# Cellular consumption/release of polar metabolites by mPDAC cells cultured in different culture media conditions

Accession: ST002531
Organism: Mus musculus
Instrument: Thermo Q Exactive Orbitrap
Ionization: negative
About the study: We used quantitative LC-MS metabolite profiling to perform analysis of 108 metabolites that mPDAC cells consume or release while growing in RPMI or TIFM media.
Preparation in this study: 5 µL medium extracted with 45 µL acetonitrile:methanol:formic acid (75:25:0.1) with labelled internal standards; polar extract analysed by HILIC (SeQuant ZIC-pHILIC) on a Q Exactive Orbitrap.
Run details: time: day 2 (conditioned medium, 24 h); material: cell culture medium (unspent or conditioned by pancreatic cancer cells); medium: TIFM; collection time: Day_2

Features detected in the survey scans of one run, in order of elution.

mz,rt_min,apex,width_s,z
124.008,13.67,8.7e4,45,-
252.926,13.67,6.2e4,35,-
241.059,13.67,5.0e4,12,-
94.990,13.67,4.0e4,7,-
191.013,13.69,5.6e4,16,-
330.864,13.69,3.8e4,52,-
159.498,13.69,3.2e4,9,-
499.153,13.69,2.0e4,23,-
386.037,13.71,1.0e5,16,1
135.946,13.75,8.5e4,34,-
474.846,13.75,2.6e4,18,-
414.879,13.77,3.3e4,38,-
485.883,13.77,2.5e4,25,-
865.185,13.77,2.1e4,16,-
314.850,13.79,3.0e4,28,-
209.936,13.81,6.3e4,68,-
408.903,13.81,2.5e4,35,-
485.137,13.81,2.4e4,41,-
484.884,13.83,6.9e4,41,-
115.005,13.83,3.8e4,10,-
137.942,13.83,3.4e4,32,-
320.853,13.83,2.5e4,45,-
94.994,13.85,1.0e5,5,-
312.852,13.85,4.4e4,22,-
315.851,13.85,4.3e4,35,-
562.862,13.85,3.8e4,21,-
637.981,13.85,3.0e4,12,-
467.145,13.85,2.1e4,65,-
81.046,13.85,2.0e4,74,-
234.874,13.87,7.8e4,39,-
316.850,13.87,4.8e4,31,-
317.851,13.87,3.6e4,19,-
131.995,13.87,2.6e4,29,-
318.851,13.89,6.3e4,36,-
172.951,13.89,5.0e4,46,-
311.171,13.89,2.6e4,18,-
340.996,13.89,2.0e4,19,-
240.873,13.91,1.3e5,34,-
209.069,13.91,2.2e4,23,-
237.873,13.93,9.4e4,31,-
238.872,13.93,8.3e4,39,-
242.875,13.93,5.6e4,38,-
637.992,13.93,2.5e4,10,-
239.873,13.95,5.1e4,36,-
287.914,13.95,2.4e4,42,-
77.970,13.95,2.1e4,16,-
241.088,13.97,2.1e4,17,-
172.971,13.99,6.6e4,11,-
156.945,13.99,4.0e4,27,-
156.068,13.99,2.0e4,77,-
313.933,14.01,1.4e5,60,-
237.952,14.01,4.8e4,31,-
159.497,14.01,3.4e4,25,-
277.966,14.01,3.3e4,77,-
364.892,14.01,2.5e4,66,-
159.555,14.01,2.1e4,42,-
297.920,14.01,2.0e4,65,-
172.967,14.03,5.9e4,12,-
136.937,14.03,3.1e4,23,-
319.066,14.06,2.4e5,19,-
236.872,14.06,4.8e4,31,-
325.086,14.08,4.7e4,14,-
397.044,14.08,3.7e4,14,-
94.972,14.08,3.0e4,23,-
236.955,14.10,5.5e4,67,1
172.952,14.12,7.3e4,36,-
229.082,14.12,2.9e4,23,-
392.866,14.12,2.5e4,35,-
357.029,14.12,2.0e4,19,-
151.120,14.14,1.1e5,21,-
172.967,14.14,5.9e4,21,-
115.005,14.14,4.6e4,30,-
408.669,14.14,2.5e4,58,-
185.092,14.14,2.4e4,17,-
314.933,14.14,2.4e4,21,-
80.917,14.16,4.9e4,37,-
320.067,14.16,2.7e4,18,-
123.990,14.16,2.0e4,17,-
215.965,14.18,2.2e4,27,-
100.005,14.18,2.2e4,13,-
113.025,14.20,2.2e4,34,-
172.952,14.22,6.5e4,30,-
423.944,14.24,3.0e4,12,-
116.036,14.26,2.1e4,56,-
94.994,14.28,1.2e5,5,-
115.921,14.28,2.4e4,12,-
172.971,14.30,7.1e4,13,-
209.011,14.30,2.8e4,16,-
466.872,14.30,2.2e4,17,-
94.984,14.32,7.0e4,16,-
127.949,14.32,2.0e4,24,-
135.946,14.34,5.5e4,25,-
562.861,14.34,2.8e4,19,-
637.995,14.34,2.7e4,16,-
484.883,14.36,7.8e4,17,1
159.502,14.36,3.3e4,12,-
115.004,14.40,3.6e4,11,-
350.361,14.42,2.1e4,45,-
144.031,14.42,2.0e4,100,-
94.994,14.48,1.3e5,12,-
159.498,14.48,3.7e4,24,-
446.852,14.48,2.0e4,16,-
423.936,14.50,2.3e4,58,-
170.084,14.50,2.2e4,82,-
159.494,14.52,3.1e4,12,-
391.911,14.52,2.6e4,29,-
172.967,14.54,5.6e4,10,-
423.956,14.54,3.2e4,10,-
553.736,14.56,2.5e4,10,-
115.004,14.58,3.2e4,10,-
353.093,14.58,2.5e4,8,-
136.100,14.60,1.2e5,19,-
172.971,14.60,7.4e4,14,-
307.073,14.60,3.6e4,26,-
234.930,14.60,2.2e4,89,-
178.123,14.62,9.6e4,20,-
241.101,14.62,4.5e4,20,-
263.109,14.62,4.4e4,17,-
172.966,14.62,4.3e4,22,-
381.241,14.62,3.4e4,18,-
359.259,14.62,3.0e4,11,-
523.374,14.62,2.1e4,60,-
201.108,14.64,1.3e5,21,-
94.978,14.64,9.8e4,13,-
172.952,14.64,7.3e4,26,-
172.953,14.64,6.4e4,10,-
285.091,14.64,3.6e4,20,-
118.052,14.64,2.1e4,21,-
171.068,14.64,2.0e4,61,-
94.994,14.70,1.5e5,16,-
159.494,14.70,3.5e4,10,-
637.964,14.70,3.4e4,13,-
180.123,14.70,3.1e4,19,-
115.004,14.72,4.4e4,22,-
175.956,14.72,3.2e4,20,-
423.978,14.74,3.1e4,8,-
194.898,14.74,2.6e4,17,-
83.037,14.74,2.0e4,82,-
172.971,14.76,7.5e4,5,-
350.363,14.76,2.1e4,29,-
154.089,14.78,2.3e4,10,-
136.938,14.80,3.4e4,44,-
94.994,14.82,1.4e5,7,-
637.977,14.82,3.1e4,14,-
865.168,14.82,2.4e4,22,-
194.898,14.86,3.3e4,10,-
211.099,14.88,2.0e4,55,-
662.409,14.90,2.1e4,18,-
334.973,14.92,2.0e4,8,-
159.492,14.98,3.5e4,23,-
523.378,14.98,1.9e4,30,-
94.973,15.02,4.6e4,5,-
94.991,15.02,4.3e4,8,-
637.947,15.04,2.6e4,8,-
94.994,15.06,1.5e5,8,-
143.917,15.06,3.7e4,58,-
423.984,15.06,3.0e4,7,-
372.974,15.06,2.0e4,53,-
299.916,15.08,2.0e4,22,-
194.898,15.10,4.4e4,17,-
172.967,15.10,3.4e4,7,-
99.926,15.10,2.8e4,25,-
369.874,15.10,2.6e4,14,-
118.934,15.10,2.0e4,42,-
103.005,15.12,2.1e4,25,-
74.025,15.12,2.0e4,59,-
196.978,15.14,2.3e4,15,-
637.967,15.20,3.1e4,15,-
200.988,15.20,2.2e4,75,-
492.561,15.20,2.2e4,76,-
428.841,15.22,5.9e4,54,-
194.898,15.22,4.8e4,28,-
176.896,15.24,4.0e4,36,-
172.966,15.24,3.4e4,11,-
275.882,15.24,2.5e4,29,-
334.977,15.24,2.4e4,6,-
103.702,15.24,1.9e4,47,-
159.553,15.26,2.0e4,64,-
368.874,15.28,6.7e4,63,-
352.861,15.30,4.2e4,46,-
116.960,15.30,2.4e4,50,-
430.839,15.30,2.3e4,12,-
351.863,15.32,6.9e4,47,-
194.917,15.32,5.3e4,62,-
446.852,15.32,4.4e4,48,-
118.928,15.34,5.8e4,61,-
99.926,15.34,3.3e4,22,-
274.883,15.36,1.2e5,55,-
270.891,15.36,7.7e4,55,-
78.919,15.36,4.6e4,63,-
115.005,15.36,3.4e4,13,-
117.930,15.38,2.4e5,65,-
290.896,15.38,1.4e5,64,-
114.935,15.38,9.6e4,60,-
193.913,15.38,2.3e4,69,-
104.005,15.44,3.8e4,89,-
662.395,15.44,2.4e4,70,-
197.912,15.46,2.0e4,56,-
94.994,15.48,1.8e5,16,-
172.952,15.48,4.5e4,21,-
